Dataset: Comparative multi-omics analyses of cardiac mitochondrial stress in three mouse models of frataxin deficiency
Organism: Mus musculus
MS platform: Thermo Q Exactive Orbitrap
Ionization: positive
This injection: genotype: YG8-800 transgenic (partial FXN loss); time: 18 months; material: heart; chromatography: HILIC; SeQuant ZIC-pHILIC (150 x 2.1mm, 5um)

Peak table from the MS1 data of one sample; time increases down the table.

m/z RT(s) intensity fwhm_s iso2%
639.123 744 2.6e5 12 -
212.091 744 2.0e5 14 -
877.047 744 2.0e5 16 -
615.154 744 1.6e5 11 -
389.131 744 1.5e5 14 -
212.084 744 1.3e5 35 -
491.032 744 9.5e4 12 -
510.027 744 8.8e4 11 -
506.013 744 7.8e4 11 -
296.097 744 6.9e4 12 -
155.081 744 6.0e4 158 -
668.077 744 5.9e4 10 -
107.007 744 5.5e4 14 -
685.258 744 4.4e4 24 -
95.006 744 4.2e4 11 -
199.107 744 4.1e4 120 -
187.126 744 3.0e4 133 -
263.088 744 2.6e4 20 -
75.100 744 2.5e4 16 -
212.078 744 2.5e4 22 -
245.042 745 3.0e5 11 -
206.077 745 1.1e5 62 -
262.068 745 5.5e4 10 -
343.164 745 4.3e4 22 -
996.084 745 3.3e4 10 -
672.070 745 3.2e4 9 -
102.128 745 2.5e4 27 -
126.022 747 3.2e5 9 -
273.147 747 8.6e4 15 -
338.076 747 7.3e4 9 -
165.113 747 6.0e4 188 -
159.113 747 4.6e4 58 -
173.071 747 3.4e4 55 -
130.122 747 3.4e4 17 -
237.054 747 3.0e4 9 -
164.082 747 2.8e4 47 -
183.061 747 2.6e4 16 -
231.134 747 2.6e4 192 -
246.109 748 1.2e5 14 -
335.073 748 1.2e5 10 -
